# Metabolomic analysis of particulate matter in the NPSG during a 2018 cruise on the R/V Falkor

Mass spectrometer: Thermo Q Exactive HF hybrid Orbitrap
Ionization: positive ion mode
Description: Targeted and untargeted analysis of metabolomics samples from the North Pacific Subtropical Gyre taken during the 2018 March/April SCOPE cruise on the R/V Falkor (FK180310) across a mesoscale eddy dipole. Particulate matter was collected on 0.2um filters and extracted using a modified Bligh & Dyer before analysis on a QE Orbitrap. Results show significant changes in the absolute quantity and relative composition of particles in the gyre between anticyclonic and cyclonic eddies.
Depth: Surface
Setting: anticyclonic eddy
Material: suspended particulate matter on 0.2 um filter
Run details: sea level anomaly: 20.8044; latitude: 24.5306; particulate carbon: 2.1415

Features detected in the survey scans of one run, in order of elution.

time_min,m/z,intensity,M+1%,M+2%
7.54,283.907,1.8e5,-,-
7.54,176.128,1.6e5,-,-
7.54,185.920,1.1e5,-,-
7.54,122.071,5.9e4,-,-
7.54,331.175,5.1e4,-,-
7.54,153.102,4.8e4,-,-
7.54,145.927,4.6e4,-,-
7.55,281.909,9.4e4,-,-
7.55,152.082,5.5e4,-,-
7.57,288.862,1.1e5,-,-
7.57,101.108,5.3e4,-,-
7.57,143.107,4.7e4,-,-
7.57,143.929,4.5e4,-,-
7.57,259.154,4.2e4,-,-
7.58,224.948,1.0e5,-,-
7.58,167.047,7.9e4,-,-
7.58,243.958,6.8e4,-,-
7.58,184.133,5.1e4,-,-
7.60,285.904,1.2e5,-,-
7.60,244.944,9.2e4,-,-
7.60,154.072,8.7e4,-,-
7.60,242.880,8.6e4,-,-
7.60,200.934,6.3e4,-,-
7.60,185.956,6.2e4,-,-
7.60,143.030,6.0e4,-,-
7.60,202.931,5.9e4,-,-
7.60,244.118,5.7e4,-,-
7.60,144.085,5.4e4,-,-
7.60,184.886,5.0e4,-,-
7.60,273.170,4.6e4,-,-
7.62,204.965,2.3e5,-,-
7.62,225.079,1.1e5,-,-
7.62,183.922,9.6e4,-,-
7.62,168.044,9.5e4,-,-
7.62,290.860,8.0e4,-,-
7.62,182.045,6.4e4,-,-
7.62,184.105,5.8e4,-,-
7.62,103.051,5.7e4,-,-
7.62,310.310,5.3e4,-,-
7.62,125.020,4.9e4,-,-
7.62,244.878,4.8e4,-,-
7.62,222.149,4.7e4,-,-
7.62,232.191,4.7e4,-,-
7.62,220.154,4.5e4,-,-
7.62,274.201,4.4e4,-,-
7.62,241.004,4.3e4,-,-
7.63,246.097,2.1e5,-,-
7.63,187.108,7.0e4,-,-
7.63,283.973,5.3e4,-,-
7.63,351.742,4.7e4,-,-
7.63,101.071,4.6e4,-,-
7.63,165.063,4.6e4,-,-
7.63,243.159,4.3e4,-,-
7.65,94.546,3.2e5,-,-
7.65,198.089,2.7e5,-,-
7.65,241.960,9.1e4,-,-
7.65,242.947,8.7e4,-,-
7.65,285.971,5.7e4,-,-
7.65,247.167,5.3e4,-,-
7.65,183.113,5.1e4,-,-
7.65,139.087,5.1e4,-,-
7.65,108.081,5.0e4,-,-
7.65,184.097,4.8e4,-,-
7.65,116.118,4.3e4,-,-
7.66,145.105,1.4e5,-,-
7.66,226.946,1.3e5,-,-
7.66,226.144,5.4e4,-,-
7.66,240.123,5.2e4,-,-
7.66,450.270,4.6e4,-,-
7.66,317.159,4.1e4,-,-
7.69,149.060,5.8e4,-,-
7.69,159.117,5.5e4,-,-
7.69,96.089,5.4e4,-,-
7.69,227.148,5.0e4,-,-
7.69,348.238,4.4e4,-,-
7.71,225.021,1.8e5,-,-
7.71,158.015,7.7e4,-,-
7.71,158.027,5.9e4,-,-
7.71,188.092,4.6e4,-,-
7.72,303.155,5.6e4,-,-
7.72,214.107,5.1e4,-,-
7.72,87.056,4.5e4,-,-
7.72,169.069,4.5e4,-,-
7.72,172.181,4.4e4,-,-
7.74,408.259,5.1e4,-,-
7.74,85.029,4.3e4,-,-
7.75,146.081,2.0e5,-,-
7.75,140.004,1.2e5,-,-
7.75,220.118,9.4e4,-,-
7.75,191.107,6.2e4,-,-
7.75,177.058,5.7e4,-,-
7.75,165.063,5.5e4,-,-
7.75,96.958,4.5e4,-,-
7.77,313.000,1.4e5,-,-
7.77,102.022,1.1e5,-,-
7.77,239.021,7.7e4,-,-
7.77,118.035,7.6e4,-,-
7.77,325.201,6.3e4,-,-
7.77,157.097,5.9e4,-,-
7.77,251.164,5.6e4,-,-
7.77,137.984,5.2e4,-,-
7.78,166.071,9.1e4,-,-
7.78,136.076,7.5e4,-,-
7.78,336.326,4.9e4,-,-
7.78,153.066,4.7e4,-,-
7.78,101.108,4.6e4,-,-
7.78,116.002,4.5e4,-,-
7.78,422.239,4.4e4,-,-
7.78,274.129,4.2e4,-,-
7.78,448.254,4.0e4,-,-
7.80,142.052,3.1e5,-,-
7.80,183.029,2.3e5,-,-
7.80,182.094,1.8e5,-,-
7.80,83.015,1.4e5,-,-
7.80,199.042,1.3e5,-,-
7.80,161.063,9.4e4,-,-
7.80,172.133,8.7e4,-,-
7.80,152.074,8.1e4,-,-
7.80,112.040,5.5e4,-,-
7.80,88.040,5.4e4,-,-
7.80,272.186,5.3e4,-,-
7.80,317.160,5.1e4,-,-
7.80,434.239,4.9e4,-,-
7.80,139.087,4.6e4,-,-
7.81,134.081,1.1e5,-,-
7.81,176.092,7.7e4,-,-
7.81,327.142,5.9e4,-,-
7.81,227.018,5.6e4,-,-
7.81,186.944,5.5e4,-,-
7.81,335.189,5.5e4,-,-
7.83,376.197,4.6e4,-,-
7.86,244.191,5.0e4,-,-
7.86,325.164,4.9e4,-,-
7.86,329.196,4.5e4,-,-
7.87,165.071,2.3e5,-,-
7.87,124.038,1.1e5,-,-
7.87,225.123,5.2e4,-,-
7.87,83.086,4.8e4,-,-
7.89,84.012,2.0e5,-,-
7.89,269.011,9.5e4,-,-
7.89,277.089,9.2e4,-,-
7.89,152.082,5.8e4,-,-
7.89,299.185,4.9e4,-,-
7.89,84.056,4.4e4,-,-
7.89,243.159,4.1e4,-,-
7.89,111.067,4.0e4,-,-
7.90,111.039,5.9e4,-,-
7.90,93.041,5.3e4,-,-
7.90,285.030,4.5e4,-,-
7.90,110.105,4.1e4,-,-
7.92,180.045,8.8e4,-,-
7.92,198.149,5.5e4,-,-
7.92,313.997,4.3e4,-,-
7.93,138.028,5.4e4,-,-
7.93,272.149,4.8e4,-,-
7.93,140.079,3.9e4,-,-
7.95,292.014,2.0e5,-,-
7.95,165.051,1.2e5,-,-
7.95,222.149,5.2e4,-,-
7.95,183.113,4.6e4,-,-
7.96,94.546,3.5e5,-,-
7.96,95.049,8.3e4,-,-
7.98,229.155,8.9e4,-,-
7.98,180.999,7.9e4,-,-
7.98,289.164,4.3e4,-,-
7.98,300.180,4.0e4,-,-
8.00,151.042,8.2e4,-,-
8.00,251.985,7.6e4,-,-
8.00,207.138,6.9e4,-,-
8.00,216.123,6.3e4,-,-
8.00,141.970,5.7e4,-,-
8.00,201.039,5.4e4,-,-
8.00,247.166,5.0e4,-,-
8.00,143.030,5.0e4,-,-
8.00,232.191,4.7e4,-,-
8.00,184.105,4.6e4,-,-
8.00,168.052,4.6e4,-,-
8.00,192.102,4.5e4,-,-
8.00,244.191,4.3e4,-,-
8.00,182.996,4.1e4,-,-
8.01,223.977,2.3e5,-,-
8.01,242.915,6.4e4,-,-
8.01,186.160,4.7e4,-,-
8.01,87.056,4.6e4,-,-
8.01,126.091,4.3e4,-,-
8.01,161.133,4.1e4,-,-
8.03,133.101,6.1e4,-,-
8.03,241.003,5.7e4,-,-
8.03,336.326,5.2e4,-,-
8.03,96.089,4.3e4,-,-
8.03,184.097,4.2e4,-,-
8.04,237.959,1.3e5,-,-
8.04,148.043,1.2e5,-,-
8.04,122.547,5.8e4,-,-
8.04,287.149,5.6e4,-,-
8.04,410.238,4.3e4,-,-
8.06,139.972,1.2e5,-,-
8.06,241.954,7.7e4,-,-
8.06,101.978,5.7e4,-,-
8.06,244.118,5.2e4,-,-
8.06,366.212,4.4e4,-,-
8.06,188.092,4.4e4,-,-
8.06,214.975,4.2e4,-,-
8.07,200.994,1.4e5,-,-
8.07,240.023,9.7e4,-,-
8.07,283.283,8.0e4,-,-
8.07,299.109,6.1e4,-,-
8.07,152.057,5.3e4,-,-
8.09,239.957,2.0e5,-,-
8.09,207.102,5.7e4,-,-
8.09,332.170,5.6e4,-,-
8.10,82.946,1.1e5,-,-
8.10,196.933,8.3e4,-,-
8.10,295.190,5.6e4,-,-
8.10,143.107,5.4e4,-,-
8.10,216.941,5.2e4,-,-
8.10,88.040,4.7e4,-,-
8.12,80.948,3.1e5,-,-
8.12,217.068,9.8e4,-,-
8.12,237.112,4.6e4,-,-
8.12,253.180,4.4e4,-,-
8.13,198.997,2.4e5,-,-
8.13,157.170,1.3e5,-,-
8.13,212.113,7.2e4,-,-
8.13,199.998,6.4e4,-,-
8.13,149.133,5.4e4,-,-
8.13,272.186,4.7e4,-,-
8.13,167.143,4.3e4,-,-
8.13,175.112,4.3e4,-,-
8.15,95.049,8.4e4,-,-
8.15,153.102,4.5e4,-,-
8.16,183.037,5.2e4,-,-
8.16,165.064,5.0e4,-,-
8.18,259.987,8.4e4,-,-
8.18,242.021,6.0e4,-,-
8.18,335.877,5.8e4,-,-
8.18,200.928,4.3e4,-,-
8.19,136.047,3.0e5,-,-
8.19,131.070,2.5e5,-,-
8.19,174.113,1.8e5,-,-
8.19,163.116,1.6e5,-,-
8.19,257.990,8.8e4,-,-
8.19,244.912,7.9e4,-,-
8.19,242.987,4.8e4,-,-
8.19,183.113,4.0e4,-,-
8.21,114.055,5.1e4,-,-
8.21,140.107,4.9e4,-,-
8.21,216.086,4.5e4,-,-
8.22,182.081,1.7e5,-,-
8.22,271.129,9.8e4,-,-
8.22,95.049,7.3e4,-,-
8.22,333.880,5.5e4,-,-
8.24,63.027,1.4e5,-,-
8.24,138.047,1.1e5,-,-
8.24,240.123,4.7e4,-,-
8.24,418.244,4.5e4,-,-
8.25,160.133,1.5e5,-,-
8.25,198.930,9.2e4,-,-
8.25,217.894,5.6e4,-,-
8.25,200.043,5.5e4,-,-
8.25,226.144,5.3e4,-,-
8.25,198.040,5.3e4,-,-
8.25,214.943,5.0e4,-,-
8.25,221.117,4.9e4,-,-
8.25,122.072,4.6e4,-,-
8.25,228.160,4.6e4,-,-
8.25,280.176,4.4e4,-,-
8.25,152.082,4.2e4,-,-
8.27,216.963,8.3e4,-,-
8.27,153.127,5.6e4,-,-
8.27,209.154,4.9e4,-,-
8.27,181.070,4.8e4,-,-
8.27,167.143,4.7e4,-,-
8.27,207.102,4.4e4,-,-
8.28,191.074,6.1e4,-,-
8.30,242.223,9.3e4,-,-
8.30,180.077,8.7e4,-,-
8.30,253.180,4.4e4,-,-
8.31,338.835,4.5e4,-,-
8.33,172.116,4.7e4,-,-
8.34,101.978,4.9e4,-,-
8.34,85.065,4.5e4,-,-
8.34,251.985,4.0e4,-,-
8.41,100.040,4.9e4,-,-
8.42,157.939,1.5e5,-,-
8.44,88.113,2.1e5,-,-
8.44,143.154,5.6e4,-,-
8.45,95.049,6.7e4,-,-
8.45,383.997,5.7e4,-,-
8.45,158.118,5.3e4,-,-
8.45,122.072,4.7e4,-,-
8.45,215.897,4.4e4,-,-
8.47,757.017,2.3e5,-,-
8.47,759.014,1.9e5,-,-
8.47,755.020,1.8e5,-,-
8.47,159.936,1.3e5,-,-
8.47,753.023,7.9e4,-,-
8.47,382.000,7.0e4,-,-
8.47,207.138,5.2e4,-,-
8.47,93.041,4.9e4,-,-
8.47,186.160,4.8e4,-,-
8.47,382.244,4.2e4,-,-
8.47,225.983,4.1e4,-,-
8.48,151.042,5.7e4,-,-
8.48,229.107,4.4e4,-,-
8.48,225.149,4.3e4,-,-
8.48,149.060,4.1e4,-,-
8.50,200.962,2.6e5,-,-
8.50,202.959,6.9e4,-,-
8.51,198.965,3.2e5,-,-
8.57,177.091,4.7e4,-,-
8.57,290.002,4.0e4,-,-
8.59,247.101,5.3e4,-,-
8.59,265.178,4.0e4,-,-
8.59,223.097,3.9e4,-,-
8.60,226.107,4.1e4,-,-
8.63,761.011,1.5e5,-,-
8.63,763.008,6.2e4,-,-
8.63,347.000,5.6e4,-,-
8.63,199.966,5.0e4,-,-
8.63,215.897,4.4e4,-,-
8.63,169.050,4.3e4,-,-
8.63,214.144,3.9e4,-,-
8.63,408.223,3.9e4,-,-
8.65,724.013,6.5e4,-,-
8.65,175.949,5.3e4,-,-
8.65,290.196,5.1e4,-,-
8.65,234.041,4.3e4,-,-
8.65,364.197,4.3e4,-,-
8.70,181.999,6.7e4,-,-
8.70,216.963,4.1e4,-,-
8.70,151.035,4.1e4,-,-
8.71,343.006,1.5e5,-,-
8.71,714.028,1.3e5,-,-
8.71,195.077,4.3e4,-,-
8.73,218.139,4.4e4,-,-
8.73,147.117,4.1e4,-,-
8.73,303.903,4.0e4,-,-
8.74,259.129,3.1e5,-,-
8.74,223.097,4.4e4,-,-
8.77,293.931,5.2e4,-,-
8.79,183.996,6.1e4,-,-
8.79,108.081,4.9e4,-,-
8.79,158.118,4.3e4,-,-
8.79,177.091,3.9e4,-,-
8.80,159.077,1.1e5,-,-
8.80,176.992,4.7e4,-,-
8.80,170.089,4.4e4,-,-
8.82,249.185,4.1e4,-,-
8.83,345.003,1.4e5,-,-
8.83,134.081,1.1e5,-,-
8.83,192.102,5.2e4,-,-
8.83,87.045,4.1e4,-,-
8.85,716.025,2.4e5,-,-
8.85,720.019,2.3e5,-,-
8.85,147.100,1.7e5,-,-
8.85,213.099,1.7e5,-,-
8.85,149.063,1.1e5,-,-
8.85,266.160,7.0e4,-,-
8.86,341.009,9.4e4,-,-
8.86,242.139,4.3e4,-,-
8.86,96.081,4.3e4,-,-
8.88,718.022,2.7e5,-,-
8.88,199.014,3.9e4,-,-
8.88,198.149,3.9e4,-,-
8.91,722.017,1.3e5,-,-
8.91,166.136,5.1e4,-,-
8.93,398.006,4.3e4,-,-
8.93,237.149,4.2e4,-,-
8.94,289.139,1.7e5,-,-
8.96,90.056,1.4e5,-,-
8.96,151.075,5.0e4,-,-
8.96,264.144,4.6e4,-,-
8.97,216.086,4.8e4,-,-
8.97,189.076,4.3e4,-,-
8.99,223.064,5.6e4,-,-
8.99,290.002,5.0e4,-,-
9.00,360.507,4.1e4,-,-
9.03,160.108,4.6e4,-,-
9.05,189.123,7.4e4,-,-
9.06,115.123,1.4e5,-,-
9.08,116.119,3.2e5,-,-
9.08,869.082,4.8e4,-,-
9.08,99.092,4.7e4,-,-
9.08,224.128,4.3e4,-,-
9.09,192.123,1.5e5,-,-
9.11,654.072,5.9e4,-,-
9.12,195.069,1.5e5,-,-
9.12,329.134,9.3e4,-,-
9.12,359.508,7.2e4,-,-
9.12,191.074,5.5e4,-,-
9.12,666.054,5.4e4,-,-
9.12,111.056,4.7e4,-,-
9.12,243.123,4.3e4,-,-
9.14,505.048,1.4e5,-,-
9.14,96.081,4.4e4,-,-
9.15,314.544,5.6e4,-,-
9.17,185.034,5.9e4,-,-
9.17,175.108,5.8e4,-,-
9.17,758.031,5.4e4,-,-
